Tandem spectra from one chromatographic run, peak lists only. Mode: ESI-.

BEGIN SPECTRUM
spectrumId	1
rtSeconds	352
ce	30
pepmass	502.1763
# Mass, Abundance
160.063, 999
502.181, 442
END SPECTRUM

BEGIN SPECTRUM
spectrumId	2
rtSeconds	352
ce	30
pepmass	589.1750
# Mass, Abundance
319.073, 107
409.112, 97
439.129, 75
589.179, 999
END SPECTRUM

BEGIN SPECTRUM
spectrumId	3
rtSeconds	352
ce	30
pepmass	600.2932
# Mass, Abundance
258.182, 999
556.327, 473
END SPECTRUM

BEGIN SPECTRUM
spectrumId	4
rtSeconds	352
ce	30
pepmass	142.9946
# Mass, Abundance
59.015, 999
60.997, 36
END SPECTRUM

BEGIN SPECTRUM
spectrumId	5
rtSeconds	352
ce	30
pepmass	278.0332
# Mass, Abundance
59.017, 645
119.033, 999
259.926, 492
END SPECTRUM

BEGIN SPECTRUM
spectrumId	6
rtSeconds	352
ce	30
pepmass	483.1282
# Mass, Abundance
59.015, 127
113.020, 61
141.016, 446
153.004, 47
161.045, 110
179.053, 58
179.059, 39
188.936, 26
294.903, 82
341.105, 540
363.088, 82
400.870, 999
END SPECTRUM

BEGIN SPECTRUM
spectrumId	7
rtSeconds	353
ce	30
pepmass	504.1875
# Mass, Abundance
144.066, 397
162.077, 999
179.051, 166
END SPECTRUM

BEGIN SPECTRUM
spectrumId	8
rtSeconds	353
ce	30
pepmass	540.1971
# Mass, Abundance
198.086, 999
413.882, 688
480.216, 296
END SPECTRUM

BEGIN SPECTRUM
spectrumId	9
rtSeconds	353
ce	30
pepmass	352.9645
# Mass, Abundance
188.913, 20
188.937, 999
270.933, 36
270.944, 24
272.910, 24
END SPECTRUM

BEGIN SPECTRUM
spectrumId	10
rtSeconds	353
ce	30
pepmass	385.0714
# Mass, Abundance
59.013, 999
END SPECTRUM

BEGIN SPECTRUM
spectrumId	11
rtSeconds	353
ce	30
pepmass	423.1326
# Mass, Abundance
71.016, 105
89.018, 79
89.027, 334
113.021, 133
119.035, 340
143.035, 50
161.038, 158
179.058, 863
341.099, 154
341.112, 999
END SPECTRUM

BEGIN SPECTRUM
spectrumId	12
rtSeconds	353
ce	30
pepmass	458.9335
# Mass, Abundance
188.944, 64
294.905, 999
376.904, 293
END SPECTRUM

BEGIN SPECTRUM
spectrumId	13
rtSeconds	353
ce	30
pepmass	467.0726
# Mass, Abundance
361.037, 999
END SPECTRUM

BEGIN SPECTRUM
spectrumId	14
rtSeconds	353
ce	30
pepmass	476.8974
# Mass, Abundance
270.938, 996
288.885, 274
294.905, 139
312.907, 999
334.885, 148
334.902, 111
352.945, 227
376.889, 391
394.847, 601
394.867, 321
END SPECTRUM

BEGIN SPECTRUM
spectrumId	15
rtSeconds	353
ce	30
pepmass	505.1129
# Mass, Abundance
89.025, 54
179.055, 381
341.097, 421
341.113, 999
363.079, 217
END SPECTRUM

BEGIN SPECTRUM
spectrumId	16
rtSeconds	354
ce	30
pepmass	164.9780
# Mass, Abundance
59.015, 999
END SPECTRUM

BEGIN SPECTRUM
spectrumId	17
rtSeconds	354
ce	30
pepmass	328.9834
# Mass, Abundance
59.014, 703
141.017, 999
164.979, 69
206.942, 26
246.980, 21
288.883, 37
END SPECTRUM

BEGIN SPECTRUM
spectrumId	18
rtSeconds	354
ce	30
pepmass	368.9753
# Mass, Abundance
59.014, 166
99.003, 55
141.017, 151
186.955, 25
188.942, 38
204.972, 999
246.980, 39
END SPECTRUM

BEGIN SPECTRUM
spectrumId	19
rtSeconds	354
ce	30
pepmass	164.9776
# Mass, Abundance
59.015, 999
END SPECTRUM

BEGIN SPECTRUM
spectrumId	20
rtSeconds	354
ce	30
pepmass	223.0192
# Mass, Abundance
59.015, 999
END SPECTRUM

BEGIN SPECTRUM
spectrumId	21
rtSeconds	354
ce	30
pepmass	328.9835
# Mass, Abundance
59.014, 571
141.016, 999
164.977, 89
246.979, 47
END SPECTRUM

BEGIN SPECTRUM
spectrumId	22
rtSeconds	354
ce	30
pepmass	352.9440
# Mass, Abundance
188.939, 999
270.940, 46
END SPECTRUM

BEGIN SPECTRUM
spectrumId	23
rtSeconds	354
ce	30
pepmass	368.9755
# Mass, Abundance
59.014, 198
99.006, 27
141.017, 94
186.961, 47
188.938, 60
204.970, 999
246.978, 70
END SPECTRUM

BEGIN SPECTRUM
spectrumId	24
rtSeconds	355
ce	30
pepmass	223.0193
# Mass, Abundance
59.015, 999
END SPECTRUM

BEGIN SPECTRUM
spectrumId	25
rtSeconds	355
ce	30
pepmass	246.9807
# Mass, Abundance
59.014, 999
141.016, 21
END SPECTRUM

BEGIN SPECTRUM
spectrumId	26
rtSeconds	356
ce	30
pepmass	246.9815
# Mass, Abundance
59.014, 999
141.018, 28
END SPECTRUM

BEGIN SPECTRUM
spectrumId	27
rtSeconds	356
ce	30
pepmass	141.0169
# Mass, Abundance
59.016, 999
END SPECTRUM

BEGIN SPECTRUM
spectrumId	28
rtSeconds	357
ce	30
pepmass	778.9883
# Mass, Abundance
141.017, 92
286.970, 48
328.985, 70
368.959, 64
368.980, 57
410.979, 174
410.992, 273
450.973, 322
492.987, 187
532.981, 999
533.027, 44
574.988, 101
575.005, 42
598.959, 43
614.973, 476
615.004, 139
678.985, 37
696.981, 60
END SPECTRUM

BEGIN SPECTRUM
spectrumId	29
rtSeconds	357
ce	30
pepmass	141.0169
# Mass, Abundance
59.016, 999
END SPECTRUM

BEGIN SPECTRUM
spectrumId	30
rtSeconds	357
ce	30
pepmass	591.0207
# Mass, Abundance
59.014, 83
141.017, 999
223.020, 375
246.982, 40
263.015, 170
305.019, 243
328.978, 72
345.012, 229
387.028, 37
427.021, 46
END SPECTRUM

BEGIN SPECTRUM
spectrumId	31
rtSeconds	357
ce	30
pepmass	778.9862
# Mass, Abundance
141.014, 44
246.984, 27
286.974, 53
328.982, 97
368.972, 117
410.985, 688
450.972, 225
450.995, 54
492.987, 285
516.971, 26
532.977, 999
574.990, 112
598.949, 31
614.983, 854
657.003, 29
696.965, 37
696.981, 67
697.004, 63
END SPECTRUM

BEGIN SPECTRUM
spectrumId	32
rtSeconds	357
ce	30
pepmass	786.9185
# Mass, Abundance
141.017, 77
458.907, 81
540.912, 381
540.945, 44
622.919, 999
704.916, 338
END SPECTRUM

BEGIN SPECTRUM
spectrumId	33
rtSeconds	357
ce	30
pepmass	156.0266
# Mass, Abundance
59.017, 183
60.021, 35
74.026, 999
END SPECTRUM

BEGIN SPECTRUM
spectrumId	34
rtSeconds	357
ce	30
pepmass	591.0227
# Mass, Abundance
59.014, 23
141.017, 999
181.008, 26
223.020, 395
246.981, 42
263.009, 205
305.023, 237
328.974, 30
328.988, 52
345.013, 199
END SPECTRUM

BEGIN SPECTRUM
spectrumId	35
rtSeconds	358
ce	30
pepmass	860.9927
# Mass, Abundance
141.019, 119
328.994, 80
368.981, 73
410.991, 173
411.017, 36
450.984, 156
492.985, 228
493.001, 157
532.978, 417
533.005, 88
574.979, 127
598.982, 43
614.987, 999
656.998, 68
695.057, 46
696.984, 590
778.961, 49
778.986, 107
END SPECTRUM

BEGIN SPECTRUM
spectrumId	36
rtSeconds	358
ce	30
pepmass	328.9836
# Mass, Abundance
59.014, 565
141.017, 999
164.976, 75
246.983, 23
END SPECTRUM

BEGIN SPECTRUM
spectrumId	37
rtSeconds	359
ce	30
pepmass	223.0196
# Mass, Abundance
59.016, 999
END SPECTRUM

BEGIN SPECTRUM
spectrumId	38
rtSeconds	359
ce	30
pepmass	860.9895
# Mass, Abundance
141.016, 79
246.985, 25
328.984, 65
368.969, 28
410.983, 139
450.979, 119
492.985, 131
532.982, 422
574.964, 23
574.993, 98
614.986, 999
656.997, 76
657.125, 22
696.990, 738
697.049, 22
778.982, 118
END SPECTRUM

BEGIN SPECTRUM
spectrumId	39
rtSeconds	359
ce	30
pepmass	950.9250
# Mass, Abundance
59.013, 21
141.016, 385
305.021, 37
458.907, 70
540.877, 24
622.921, 38
622.947, 23
704.916, 289
786.923, 999
868.926, 644
868.986, 34
950.936, 58
END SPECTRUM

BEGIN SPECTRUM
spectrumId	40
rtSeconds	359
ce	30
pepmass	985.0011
# Mass, Abundance
410.985, 51
492.984, 52
574.992, 279
656.996, 678
736.634, 36
738.999, 999
821.002, 734
903.010, 214
END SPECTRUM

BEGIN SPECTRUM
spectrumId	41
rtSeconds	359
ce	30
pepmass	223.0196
# Mass, Abundance
59.016, 999
END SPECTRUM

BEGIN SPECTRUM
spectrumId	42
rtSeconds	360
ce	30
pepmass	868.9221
# Mass, Abundance
141.017, 368
223.012, 31
305.022, 30
387.022, 57
458.911, 58
469.024, 37
540.915, 155
622.914, 528
704.895, 309
704.919, 999
786.880, 33
786.924, 730
868.922, 151
END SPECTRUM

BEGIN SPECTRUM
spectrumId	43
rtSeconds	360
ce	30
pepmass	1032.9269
# Mass, Abundance
141.017, 292
305.019, 57
458.907, 21
540.907, 50
704.904, 111
704.931, 29
786.919, 303
786.970, 20
868.933, 785
950.934, 999
951.003, 33
1032.938, 208
END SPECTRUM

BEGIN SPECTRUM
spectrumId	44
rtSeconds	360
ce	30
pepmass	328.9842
# Mass, Abundance
59.014, 612
141.017, 999
164.977, 72
246.982, 35
END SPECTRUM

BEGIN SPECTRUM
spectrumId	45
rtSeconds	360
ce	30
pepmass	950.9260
# Mass, Abundance
141.018, 317
458.908, 46
469.014, 23
540.912, 44
622.917, 74
633.022, 34
704.868, 29
704.916, 271
786.925, 999
868.923, 773
868.960, 300
950.921, 167
END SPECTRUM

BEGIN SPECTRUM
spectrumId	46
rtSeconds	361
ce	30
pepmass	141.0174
# Mass, Abundance
59.016, 999
END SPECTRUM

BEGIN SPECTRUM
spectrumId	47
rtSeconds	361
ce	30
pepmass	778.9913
# Mass, Abundance
246.979, 42
286.970, 21
328.982, 80
368.976, 140
410.985, 588
450.983, 350
492.988, 269
532.982, 999
574.995, 93
614.985, 784
696.982, 72
END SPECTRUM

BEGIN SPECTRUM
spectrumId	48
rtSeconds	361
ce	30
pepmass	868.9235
# Mass, Abundance
141.016, 198
458.910, 21
540.906, 117
622.918, 362
704.923, 999
786.925, 524
868.936, 35
END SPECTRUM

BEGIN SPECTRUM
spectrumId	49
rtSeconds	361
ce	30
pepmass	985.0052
# Mass, Abundance
141.016, 24
410.983, 47
492.993, 78
574.992, 210
656.995, 602
738.998, 999
821.007, 710
903.005, 154
END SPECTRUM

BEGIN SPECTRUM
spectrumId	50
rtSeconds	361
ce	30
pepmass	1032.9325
# Mass, Abundance
141.018, 308
223.019, 28
305.032, 22
492.975, 22
540.928, 46
704.887, 43
704.924, 82
739.007, 54
786.918, 261
868.928, 756
909.903, 22
909.961, 34
950.888, 201
950.928, 999
991.983, 23
1032.934, 200
END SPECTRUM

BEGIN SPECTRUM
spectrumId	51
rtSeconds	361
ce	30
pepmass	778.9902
# Mass, Abundance
246.976, 33
286.967, 21
328.984, 114
368.975, 107
410.986, 653
450.979, 353
492.988, 228
532.983, 999
574.990, 97
614.981, 851
656.997, 23
696.968, 21
696.994, 85
END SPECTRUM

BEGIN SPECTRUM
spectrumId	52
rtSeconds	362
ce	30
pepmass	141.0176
# Mass, Abundance
59.016, 999
END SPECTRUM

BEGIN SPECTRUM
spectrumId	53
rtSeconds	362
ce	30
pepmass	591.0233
# Mass, Abundance
59.013, 27
141.017, 999
181.009, 21
223.018, 359
246.977, 22
263.009, 175
305.023, 199
327.006, 26
345.017, 195
387.019, 31
END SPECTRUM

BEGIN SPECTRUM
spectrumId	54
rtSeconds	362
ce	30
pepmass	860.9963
# Mass, Abundance
141.017, 55
328.984, 62
368.979, 46
410.981, 158
450.982, 130
492.990, 114
532.983, 404
574.986, 235
575.056, 25
598.958, 32
613.040, 22
614.988, 999
656.984, 77
657.008, 34
696.988, 572
739.005, 53
778.951, 35
778.998, 131
END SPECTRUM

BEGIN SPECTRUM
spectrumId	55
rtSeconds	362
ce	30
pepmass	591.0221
# Mass, Abundance
59.015, 50
141.016, 999
181.012, 22
223.018, 382
263.008, 336
305.020, 191
328.983, 54
345.017, 169
387.013, 24
427.015, 21
END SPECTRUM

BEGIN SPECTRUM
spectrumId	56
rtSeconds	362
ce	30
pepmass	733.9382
# Mass, Abundance
59.014, 131
141.017, 999
223.015, 33
487.951, 97
487.976, 145
569.968, 52
END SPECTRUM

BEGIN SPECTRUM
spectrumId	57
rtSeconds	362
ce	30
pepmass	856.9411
# Mass, Abundance
59.013, 145
141.018, 999
223.020, 128
283.034, 58
630.937, 115
630.963, 173
END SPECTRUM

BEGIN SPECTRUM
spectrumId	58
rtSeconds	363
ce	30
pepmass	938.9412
# Mass, Abundance
59.013, 147
141.016, 999
223.018, 183
305.015, 134
611.049, 76
775.038, 85
816.911, 219
END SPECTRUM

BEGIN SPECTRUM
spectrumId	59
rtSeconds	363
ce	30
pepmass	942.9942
# Mass, Abundance
141.016, 447
450.985, 57
532.963, 123
532.988, 82
574.982, 128
598.962, 87
614.983, 751
656.969, 114
657.009, 160
696.990, 999
738.998, 121
762.947, 123
778.986, 783
779.023, 249
779.362, 75
821.010, 51
860.953, 52
861.007, 313
END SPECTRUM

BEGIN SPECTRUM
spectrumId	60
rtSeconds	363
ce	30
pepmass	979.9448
# Mass, Abundance
59.017, 31
141.015, 999
142.023, 40
223.019, 60
856.943, 39
END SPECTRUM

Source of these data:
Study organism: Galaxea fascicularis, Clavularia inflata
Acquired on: ABI Sciex 6600 TripleTOF
Run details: treatment: heat stress (33 °C); time: 72 h; material: whole coral holobiont; method: HILIC, negative mode; chromatography: HILIC; ACQUITY UPLC BEH Amide (100 x 2.1mm,1.7um)
Data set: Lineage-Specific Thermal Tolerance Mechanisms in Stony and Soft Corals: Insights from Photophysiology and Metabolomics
